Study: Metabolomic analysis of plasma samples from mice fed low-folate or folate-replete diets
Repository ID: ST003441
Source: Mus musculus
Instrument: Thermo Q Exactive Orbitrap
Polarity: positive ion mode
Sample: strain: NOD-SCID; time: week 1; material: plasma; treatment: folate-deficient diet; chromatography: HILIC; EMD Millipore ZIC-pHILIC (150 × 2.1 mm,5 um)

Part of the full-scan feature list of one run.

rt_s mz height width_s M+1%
125 323.206 6.8e5 7 -
125 181.159 6.3e5 6 -
125 109.101 3.7e5 17 -
125 802.624 3.4e5 17 -
126 200.128 1.1e6 6 -
126 209.153 4.3e5 15 -
126 142.123 2.3e5 8 -
128 89.842 4.4e5 6 -
128 478.314 3.3e5 10 -
128 124.112 3.0e5 6 -
128 214.180 2.8e5 17 -
129 107.070 1.0e6 8 -
129 157.083 9.8e5 7 -
129 277.181 9.3e5 7 -
129 327.201 9.1e5 8 -
129 814.685 5.1e5 36 -
129 619.162 4.7e5 12 -
130 316.248 9.5e5 9 -
130 158.118 7.5e5 9 -
130 106.086 6.5e5 10 -
130 166.159 5.7e5 5 -
130 211.144 3.6e5 9 -
131 241.180 1.0e6 5 -
131 240.159 6.1e5 7 -
131 274.183 5.9e5 6 -
131 214.144 5.7e5 7 -
131 165.113 5.6e5 27 -
131 128.107 5.5e5 6 -
131 123.117 5.5e5 7 -
131 358.259 5.5e5 5 -
131 202.107 5.1e5 5 -
131 92.044 3.2e5 10 -
131 287.233 2.7e5 8 -
132 92.008 1.1e6 12 -
132 286.201 9.7e5 9 -
132 91.971 8.7e5 12 -
132 92.046 7.5e5 15 -
132 172.097 5.6e5 27 -
132 290.232 5.0e5 6 -
132 92.083 4.9e5 13 -
132 242.175 4.6e5 5 -
132 209.117 4.5e5 7 -
132 90.290 4.2e5 7 -
132 221.154 4.1e5 8 -
132 185.129 3.9e5 3 -
132 382.272 3.8e5 8 -
132 911.978 3.8e5 9 -
132 786.673 3.8e5 14 -
132 91.970 3.8e5 9 -
132 231.170 3.6e5 7 -
132 84.044 3.5e5 13 -
132 231.124 3.3e5 13 -
132 197.128 3.2e5 14 -
132 216.123 3.1e5 7 -
132 125.096 2.9e5 13 -
132 92.081 2.8e5 8 -
133 87.063 7.3e5 48 -
133 360.362 6.9e5 34 -
133 189.113 6.1e5 9 -
133 176.092 4.9e5 13 -
133 92.639 4.7e5 12 -
133 89.842 3.9e5 20 -
133 265.252 2.1e5 13 -
135 87.175 8.3e5 9 -
135 90.177 6.7e5 41 -
135 744.589 4.4e5 9 -
135 804.404 3.4e5 12 -
135 748.525 1.6e5 8 -
136 208.097 6.3e5 26 -
136 84.620 6.2e5 43 -
136 412.209 6.1e5 13 -
136 887.562 3.8e5 43 -
136 92.007 3.6e5 12 -
136 705.581 3.1e5 55 -
136 338.341 2.2e5 46 -
137 120.081 7.4e5 23 -
137 176.128 7.4e5 14 -
137 621.564 5.9e5 8 -
137 166.086 5.9e5 28 -
137 621.063 4.7e5 12 -
137 689.558 2.2e5 18 -
137 118.065 2.1e5 9 -
137 799.602 2.0e5 29 -
137 580.433 1.7e5 16 -
137 92.713 1.6e5 13 -
138 212.149 7.3e5 15 -
138 836.411 4.3e5 12 -
138 194.085 3.2e5 10 -
138 747.574 2.5e5 6 -
138 89.953 2.1e5 11 -
139 816.641 3.4e5 16 -
139 279.134 3.2e5 40 -
139 840.733 2.8e5 12 -
139 205.086 1.8e5 57 -
140 271.238 3.2e5 21 -
140 361.366 2.2e5 20 -
140 290.269 1.7e5 7 -
140 156.102 1.7e5 33 -
142 828.549 3.5e5 81 57
142 212.106 2.9e5 15 -
142 793.592 1.3e5 21 -
143 621.314 5.0e5 17 -
143 248.170 4.2e5 21 -
143 251.150 3.1e5 19 -
143 821.587 1.8e5 13 -
143 817.647 1.2e5 9 -
144 106.065 1.9e5 7 -
144 860.612 1.9e5 39 -
144 216.159 1.6e5 7 -
144 90.401 1.5e5 47 -
144 136.062 1.2e5 9 -
145 155.107 3.8e5 195 -
145 224.041 3.1e5 29 -
145 237.196 2.5e5 31 -
145 139.112 1.8e5 8 -
145 89.953 1.3e5 11 -
146 84.508 1.0e6 5 -
146 124.043 5.5e5 12 -
146 212.084 2.9e5 15 -
146 92.843 2.0e5 18 -
146 792.551 1.6e5 7 -
146 824.651 1.4e5 12 -
147 333.334 4.2e5 36 -
147 166.053 2.8e5 15 -
147 430.380 2.0e5 65 -
147 175.090 1.6e5 9 -
147 163.075 1.4e5 9 -
147 766.537 1.4e5 18 -
147 126.066 1.3e5 13 -
149 173.081 3.7e5 16 -
149 553.406 1.9e5 22 -
149 818.604 1.9e5 15 -
149 636.555 1.6e5 14 -
149 316.212 1.5e5 9 -
149 92.602 1.5e5 19 -
149 126.091 1.1e5 14 -
150 181.026 7.8e5 12 -
150 85.076 5.2e5 14 -
150 198.053 1.5e5 5 -
151 176.038 9.0e5 28 -
151 747.572 1.6e5 15 -
151 314.180 1.5e5 14 -
151 86.096 1.3e5 8 -
151 73.076 9.4e4 9 -
152 89.842 2.6e5 66 -
152 346.310 2.2e5 28 -
152 856.580 1.9e5 32 -
152 155.070 1.5e5 11 -
152 137.096 1.4e5 22 -
152 796.524 1.1e5 15 -
152 123.080 1.1e5 11 -
153 496.302 2.6e5 16 -
153 864.575 2.0e5 13 -
153 186.077 1.5e5 25 -
153 130.032 1.2e5 9 -
153 78.174 1.1e5 14 -
154 304.300 3.2e5 39 -
154 92.639 1.3e5 8 -
156 76.039 6.4e5 27 -
156 134.027 5.9e5 31 -
156 392.287 5.4e5 367 -
156 156.999 3.1e5 12 -
156 87.287 2.7e5 21 -
156 227.184 2.1e5 15 -
156 300.200 1.6e5 11 -
156 104.107 1.3e5 12 -
156 84.731 1.2e5 21 -
156 302.208 1.2e5 7 -
156 874.784 1.1e5 13 -
157 183.113 2.0e5 18 -
157 821.587 1.9e5 35 -
157 223.169 1.5e5 13 -
157 135.060 1.3e5 8 -
157 125.107 1.1e5 16 -
158 172.133 9.6e5 212 -
158 244.191 5.8e5 12 -
158 283.175 2.4e5 12 -
158 92.844 1.8e5 27 -
158 502.294 1.8e5 7 -
158 88.021 1.8e5 26 -
158 176.071 1.6e5 29 -
158 221.154 1.6e5 22 -
158 99.055 1.4e5 21 -
158 95.085 1.1e5 25 -
159 207.124 3.0e5 188 -
159 258.170 1.9e5 33 -
159 163.133 1.8e5 29 -
159 608.465 1.6e5 13 -
159 98.984 1.3e5 26 -
159 244.227 1.2e5 34 -
159 759.499 1.2e5 17 -
160 841.067 1.8e5 22 -
160 802.627 1.4e5 14 -
160 771.570 1.4e5 21 -
160 770.601 1.3e5 25 -
160 772.617 1.2e5 8 -
160 825.618 1.2e5 11 -
161 251.037 2.7e5 12 -
161 304.211 1.5e5 37 -
161 127.112 1.5e5 43 -
